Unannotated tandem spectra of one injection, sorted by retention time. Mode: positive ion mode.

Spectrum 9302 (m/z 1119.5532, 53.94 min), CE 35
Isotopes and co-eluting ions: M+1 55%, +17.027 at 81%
413.3358 (43), 483.1719 (68), 565.5656 (21), 732.7321 (91), 758.4713 (64), 872.9608 (48), 935.7876 (98), 975.4010 (20), 1054.9795 (100), 1069.6425 (33), 1073.4707 (93), 1101.8010 (62)

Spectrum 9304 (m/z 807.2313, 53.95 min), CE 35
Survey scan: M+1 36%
271.0984 (90), 433.1969 (10), 475.3109 (4), 519.1940 (100), 520.2401 (4), 559.3071 (8)

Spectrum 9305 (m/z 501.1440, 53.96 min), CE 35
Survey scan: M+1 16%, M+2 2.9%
162.9502 (14), 223.1840 (6), 253.1693 (5), 271.0808 (11), 285.2020 (12), 303.1539 (16), 321.0135 (35), 324.8431 (16), 337.2466 (6), 338.9204 (42), 345.1320 (7), 347.1107 (5), 361.2475 (6), 371.2982 (7), 379.3177 (8), 419.7520 (5), 427.1495 (6), 435.8702 (7), 438.3208 (8), 455.4262 (11), 457.2107 (27), 465.1892 (7), 482.3334 (17), 483.1981 (100), 485.0720 (6), 486.3946 (7), 491.5902 (9), 492.3712 (5)

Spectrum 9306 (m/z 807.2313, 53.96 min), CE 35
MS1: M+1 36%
271.1150 (74), 272.1971 (7), 433.1616 (9), 475.2648 (3), 519.2357 (100), 520.3215 (14), 559.3098 (7), 789.3347 (3)

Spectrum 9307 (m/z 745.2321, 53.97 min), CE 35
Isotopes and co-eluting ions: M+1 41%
271.0473 (100), 433.2115 (22), 565.3206 (5), 583.3544 (13), 597.4384 (3), 726.4747 (4), 727.3455 (10)

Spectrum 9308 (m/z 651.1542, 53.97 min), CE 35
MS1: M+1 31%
271.0918 (100), 433.1566 (4), 519.2023 (68), 565.3317 (4)

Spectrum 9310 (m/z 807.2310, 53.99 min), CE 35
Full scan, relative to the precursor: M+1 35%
271.1237 (93), 272.1157 (3), 433.2404 (9), 475.3344 (3), 519.2047 (100), 520.1467 (6), 559.3146 (7), 789.3136 (4)

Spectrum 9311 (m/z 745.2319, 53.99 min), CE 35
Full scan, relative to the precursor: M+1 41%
271.0837 (100), 433.1403 (21), 565.3028 (4), 583.2075 (13), 726.2999 (4), 727.3266 (9)

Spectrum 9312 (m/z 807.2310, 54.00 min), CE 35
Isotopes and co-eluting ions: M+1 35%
271.1161 (82), 272.1086 (7), 433.1763 (11), 475.2115 (4), 501.3434 (3), 519.1944 (100), 520.2768 (13), 559.3293 (6), 789.3674 (4)

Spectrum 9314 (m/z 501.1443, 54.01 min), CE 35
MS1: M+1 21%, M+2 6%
163.0662 (23), 253.2313 (13), 261.0096 (9), 271.0523 (15), 285.3092 (12), 293.1941 (11), 303.1091 (39), 315.3635 (22), 320.3759 (11), 321.1584 (51), 324.8995 (28), 338.8255 (47), 361.0761 (9), 365.3662 (20), 369.3835 (9), 371.1876 (10), 426.5007 (27), 438.0914 (11), 439.1966 (9), 457.4674 (31), 462.4989 (10), 465.1948 (27), 471.0538 (31), 473.2782 (12), 477.0488 (9), 482.7181 (77), 483.4185 (100), 491.5934 (12)

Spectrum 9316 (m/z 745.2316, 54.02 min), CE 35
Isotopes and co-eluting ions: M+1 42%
271.1013 (100), 433.2043 (22), 565.2485 (4), 583.3314 (13), 726.5435 (3), 727.4569 (8)

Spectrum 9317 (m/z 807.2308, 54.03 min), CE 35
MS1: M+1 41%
271.1216 (91), 272.1964 (5), 433.1585 (6), 475.1945 (4), 519.2147 (100), 520.3092 (7), 559.3207 (6), 721.1665 (4), 788.3739 (4), 789.3722 (5)

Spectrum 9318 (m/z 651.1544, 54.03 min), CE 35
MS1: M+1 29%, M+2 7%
271.1220 (100), 433.2401 (7), 475.2009 (3), 519.1932 (67), 565.1047 (5), 633.2364 (3)

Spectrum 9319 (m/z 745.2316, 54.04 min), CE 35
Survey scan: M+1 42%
271.0853 (100), 272.0385 (15), 433.1544 (21), 434.1871 (5), 583.2639 (11), 584.3052 (6), 727.3383 (9), 728.2868 (4)

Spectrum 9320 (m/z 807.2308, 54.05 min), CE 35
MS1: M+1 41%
271.1370 (85), 272.1181 (12), 433.2621 (11), 475.3416 (4), 501.3416 (3), 519.2108 (100), 520.2158 (28), 559.3076 (4), 789.3222 (3)

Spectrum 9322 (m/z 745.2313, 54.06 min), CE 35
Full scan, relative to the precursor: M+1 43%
271.0936 (100), 433.1510 (23), 565.2703 (4), 583.3631 (14), 727.3188 (7)

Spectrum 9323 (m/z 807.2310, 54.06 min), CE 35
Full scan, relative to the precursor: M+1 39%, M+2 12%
271.1301 (86), 272.1487 (4), 433.2599 (8), 519.2103 (100), 520.2018 (7), 559.3766 (8), 789.3056 (5)

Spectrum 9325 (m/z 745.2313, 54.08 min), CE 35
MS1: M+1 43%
271.1030 (100), 272.1023 (15), 433.1362 (25), 434.1505 (6), 565.2505 (3), 583.3099 (14), 584.2639 (6), 597.3846 (3), 727.3007 (10), 728.2812 (4)

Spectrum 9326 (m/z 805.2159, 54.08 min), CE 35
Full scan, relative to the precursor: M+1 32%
271.2143 (100), 313.1474 (5), 323.3078 (4), 367.1002 (5), 519.2880 (97), 539.2083 (8), 557.2998 (22), 656.5763 (3), 675.3844 (9), 729.7519 (5), 760.3080 (5), 786.1301 (9), 787.3571 (26)

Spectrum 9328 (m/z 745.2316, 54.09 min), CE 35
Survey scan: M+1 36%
271.1371 (100), 433.1950 (25), 565.3724 (4), 583.3210 (10), 727.4169 (9)

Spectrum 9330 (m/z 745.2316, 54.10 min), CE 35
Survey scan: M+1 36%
271.0883 (100), 272.1751 (13), 433.1454 (23), 434.1860 (4), 583.3415 (10), 584.3312 (3), 727.2714 (10), 728.2515 (3)

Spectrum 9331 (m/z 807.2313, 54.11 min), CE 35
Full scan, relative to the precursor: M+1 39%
271.1438 (100), 272.0871 (9), 433.2408 (8), 475.3564 (3), 519.1960 (91), 520.1681 (10), 559.4639 (6), 788.3196 (6), 789.2950 (4)

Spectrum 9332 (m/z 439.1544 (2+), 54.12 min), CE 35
131.0402 (5), 163.0708 (5), 179.0696 (5), 181.0619 (6), 257.1576 (5), 275.1347 (5), 299.9511 (5), 309.0739 (6), 310.1210 (10), 311.1551 (49), 322.2605 (5), 336.1173 (8), 365.2206 (52), 374.1045 (100), 374.8388 (14), 392.2290 (4), 401.2419 (38), 417.3035 (4), 419.1914 (10), 420.3240 (5), 421.3589 (19), 430.1913 (32), 491.2531 (4), 566.7672 (13), 567.3920 (29), 568.4615 (8), 569.3637 (9), 729.4236 (4)

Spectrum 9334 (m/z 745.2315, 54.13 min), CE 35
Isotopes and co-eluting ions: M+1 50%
271.1749 (100), 433.1684 (23), 565.2639 (4), 583.2935 (12), 726.5591 (5), 727.4437 (9)

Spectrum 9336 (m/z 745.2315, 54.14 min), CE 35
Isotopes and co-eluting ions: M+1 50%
271.0993 (100), 272.1849 (15), 433.1276 (25), 434.1827 (4), 583.2800 (12), 584.4135 (3), 597.3279 (3), 727.3575 (14)

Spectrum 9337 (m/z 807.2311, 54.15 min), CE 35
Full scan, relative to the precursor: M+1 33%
253.0997 (3), 271.1093 (96), 272.2027 (6), 433.1721 (8), 475.2524 (3), 519.1984 (100), 520.1509 (7), 521.1850 (4), 558.3491 (3), 559.3438 (15), 771.2519 (3), 788.3533 (7), 789.4833 (8)

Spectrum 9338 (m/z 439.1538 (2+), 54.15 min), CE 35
130.9821 (6), 179.0723 (4), 181.0875 (6), 257.2283 (5), 275.3150 (5), 300.2056 (6), 309.2361 (5), 310.3616 (14), 311.1706 (50), 322.2251 (7), 365.1060 (62), 365.8394 (6), 374.0917 (100), 374.8102 (8), 401.1176 (40), 401.8462 (5), 406.9450 (5), 417.3237 (8), 419.3930 (9), 420.3471 (6), 421.3932 (16), 429.5281 (9), 430.2872 (32), 566.6533 (14), 567.3155 (33), 568.2840 (8), 569.2722 (9), 599.2262 (4)

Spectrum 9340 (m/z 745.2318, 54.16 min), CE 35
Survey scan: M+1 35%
271.1054 (100), 433.2075 (23), 565.2349 (4), 583.3174 (12), 597.4396 (4), 726.4130 (4), 727.3099 (12)

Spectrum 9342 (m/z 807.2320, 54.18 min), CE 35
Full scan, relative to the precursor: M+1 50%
271.1934 (81), 272.2165 (4), 367.3572 (3), 433.1369 (5), 475.3420 (4), 519.1719 (100), 520.2178 (3), 521.1557 (3), 559.4274 (13), 788.4944 (7), 789.5611 (7)

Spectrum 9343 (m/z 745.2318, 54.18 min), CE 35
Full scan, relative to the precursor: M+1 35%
271.0990 (100), 272.1470 (17), 433.1678 (25), 434.2297 (8), 565.2578 (4), 583.3716 (11), 584.3011 (4), 597.2981 (6), 709.5853 (3), 727.3271 (18), 728.3212 (7)

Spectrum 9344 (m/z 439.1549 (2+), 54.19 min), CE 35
131.0761 (6), 181.0205 (4), 257.2141 (6), 275.2189 (4), 300.0071 (4), 309.0447 (5), 310.1309 (10), 311.1205 (43), 322.2023 (9), 336.1904 (4), 355.3681 (3), 363.3363 (3), 365.1046 (48), 365.8040 (6), 374.1529 (100), 401.2289 (34), 417.0720 (5), 419.2871 (10), 420.2993 (5), 421.2816 (18), 429.6048 (9), 430.3753 (23), 566.4944 (6), 567.3477 (34), 568.4181 (6), 569.3812 (9), 617.2444 (3), 747.3648 (4)

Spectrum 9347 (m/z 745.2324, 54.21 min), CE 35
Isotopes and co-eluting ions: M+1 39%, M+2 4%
271.1027 (100), 433.1061 (20), 583.3437 (10), 597.2448 (4), 726.4444 (8), 727.4540 (13)

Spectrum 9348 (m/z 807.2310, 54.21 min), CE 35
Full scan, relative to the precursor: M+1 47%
271.1730 (96), 313.2704 (4), 433.2109 (6), 519.1630 (100), 520.2218 (5), 541.3157 (7), 559.3779 (16), 645.0605 (3), 659.5633 (3), 763.4135 (3), 788.3508 (10), 789.3974 (14)

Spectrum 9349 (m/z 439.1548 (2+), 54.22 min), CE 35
130.9466 (8), 181.1340 (7), 275.1240 (7), 284.2929 (7), 293.1976 (5), 300.2438 (5), 309.1927 (7), 310.0781 (10), 311.1422 (57), 322.1045 (12), 335.3268 (5), 336.2611 (5), 365.1378 (56), 365.9216 (13), 374.0756 (100), 374.7397 (16), 401.1323 (44), 407.7229 (6), 419.3008 (13), 420.2665 (10), 421.3967 (27), 429.5192 (12), 430.2522 (27), 430.9514 (5), 566.3032 (9), 567.2609 (42), 568.2771 (8), 569.3978 (9)

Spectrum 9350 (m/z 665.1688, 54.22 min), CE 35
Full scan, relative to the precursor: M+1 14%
242.1305 (4), 270.2020 (3), 285.1544 (100), 447.1613 (5), 489.2239 (5), 533.2063 (51), 579.3348 (6)

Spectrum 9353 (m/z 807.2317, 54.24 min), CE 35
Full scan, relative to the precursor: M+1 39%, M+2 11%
271.1491 (100), 272.1962 (4), 313.1866 (3), 433.1654 (5), 519.1562 (83), 520.2111 (6), 541.3846 (5), 559.2596 (14), 676.2823 (4), 788.4839 (11), 789.5494 (18)

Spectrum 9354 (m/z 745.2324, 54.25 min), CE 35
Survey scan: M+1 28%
271.1021 (100), 417.1990 (4), 433.2295 (21), 565.4313 (4), 583.3133 (9), 596.4287 (6), 597.3890 (7), 614.3919 (6), 615.3734 (5), 709.3661 (4), 726.4485 (14), 727.4700 (20)

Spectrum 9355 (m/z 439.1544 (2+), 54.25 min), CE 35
131.0635 (6), 181.1205 (8), 257.1793 (6), 293.2192 (6), 300.1937 (5), 309.1119 (5), 310.3974 (21), 311.1476 (55), 322.1208 (11), 335.3068 (6), 365.1174 (77), 365.9720 (12), 367.3079 (5), 374.0750 (100), 374.7695 (14), 401.1420 (40), 408.2165 (4), 417.4607 (6), 419.3405 (11), 420.3930 (9), 421.4510 (15), 429.6608 (15), 430.3351 (40), 566.4813 (10), 567.2844 (39), 568.3109 (7), 569.3513 (12), 599.1179 (7)

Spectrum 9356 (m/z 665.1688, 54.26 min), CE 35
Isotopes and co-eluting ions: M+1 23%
242.1345 (3), 270.1385 (4), 285.1900 (100), 447.2899 (5), 489.2886 (4), 533.1877 (49), 579.2663 (10), 647.5759 (3)

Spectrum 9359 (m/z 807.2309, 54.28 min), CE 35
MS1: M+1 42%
271.1411 (100), 313.2774 (5), 519.1790 (98), 520.3638 (5), 541.3821 (4), 559.3296 (19), 627.5172 (3), 645.5175 (5), 775.3088 (7), 788.4813 (6), 789.4012 (12)

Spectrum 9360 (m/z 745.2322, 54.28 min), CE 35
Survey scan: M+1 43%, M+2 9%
271.1527 (100), 417.4655 (3), 433.2715 (28), 583.3029 (17), 596.3944 (11), 597.3376 (19), 614.3006 (11), 615.3821 (7), 726.2101 (16), 727.3721 (31)

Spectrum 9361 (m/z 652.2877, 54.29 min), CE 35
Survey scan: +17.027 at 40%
271.0578 (100), 272.1596 (26), 433.1943 (4), 475.2088 (3), 519.2210 (66), 520.2881 (24), 565.2690 (5)

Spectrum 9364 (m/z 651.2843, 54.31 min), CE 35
271.1116 (100), 433.2077 (5), 475.2972 (4), 519.2711 (65), 565.1509 (4)

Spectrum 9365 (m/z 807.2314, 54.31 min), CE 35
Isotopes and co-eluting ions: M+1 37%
271.0967 (100), 313.2166 (5), 519.1688 (77), 520.1384 (3), 541.4404 (4), 559.3449 (21), 645.4120 (5), 775.4714 (4), 788.2797 (9), 789.4727 (11)

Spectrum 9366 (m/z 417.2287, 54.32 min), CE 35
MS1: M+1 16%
353.2429 (13), 355.3049 (4), 371.3588 (5), 399.2365 (100)

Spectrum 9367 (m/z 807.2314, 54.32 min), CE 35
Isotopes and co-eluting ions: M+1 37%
271.1722 (100), 272.1574 (13), 433.1592 (5), 519.1458 (86), 520.2279 (30), 541.3758 (5), 559.2866 (17), 560.3996 (7), 645.3640 (10), 739.4291 (4), 757.6030 (4), 771.3932 (7), 775.4250 (13), 789.3293 (18), 790.3271 (9)

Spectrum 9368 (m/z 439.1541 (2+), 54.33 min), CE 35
131.0127 (4), 181.0790 (5), 257.2519 (6), 289.2218 (4), 300.0544 (4), 310.2084 (7), 311.1417 (43), 322.0167 (7), 336.2397 (4), 365.1149 (100), 365.8327 (7), 374.1496 (79), 374.7722 (5), 392.3475 (4), 400.6081 (10), 401.2896 (25), 407.2332 (5), 408.2964 (6), 419.3366 (9), 420.4844 (10), 421.3163 (12), 430.1800 (23), 566.3914 (6), 567.2784 (25), 568.4053 (5), 569.3013 (6), 599.3998 (4), 747.4763 (5)

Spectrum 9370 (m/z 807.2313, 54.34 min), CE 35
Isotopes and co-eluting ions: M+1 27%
271.1039 (100), 272.1502 (4), 367.1930 (3), 519.2305 (77), 559.4315 (25), 645.5197 (6), 771.4324 (7), 775.4610 (5), 788.3943 (7), 789.4070 (18)

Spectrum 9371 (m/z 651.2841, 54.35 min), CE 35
271.1257 (100), 433.1646 (6), 519.2034 (61), 565.2578 (5)

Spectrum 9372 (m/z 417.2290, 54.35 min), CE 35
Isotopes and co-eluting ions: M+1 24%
353.2405 (14), 355.3483 (6), 371.4077 (4), 399.3110 (100)

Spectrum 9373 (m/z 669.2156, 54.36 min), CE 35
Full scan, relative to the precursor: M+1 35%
271.1020 (49), 321.1734 (20), 323.3109 (55), 341.4053 (26), 353.3691 (16), 395.3612 (12), 399.3417 (12), 433.3699 (15), 439.3964 (26), 445.4654 (17), 475.0578 (32), 488.5827 (12), 503.1207 (24), 507.1678 (33), 513.2335 (14), 527.7867 (13), 533.8908 (24), 578.4323 (30), 609.5272 (12), 611.5062 (13), 621.5430 (15), 624.4947 (17), 625.4558 (34), 636.6168 (25), 638.3954 (12), 649.8181 (28), 650.9861 (100), 651.6754 (25)

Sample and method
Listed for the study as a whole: Petroselinum crispum, blank sample
Acquired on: LTQ-FT (Thermo Fisher Scientific)
Sample: tissue: root; cultivar: Paramount; organism: Petroselinum crispum; treatment: cultivation shelf grown, 15N labeled
Title: LC-MS analysis of parsley
Repository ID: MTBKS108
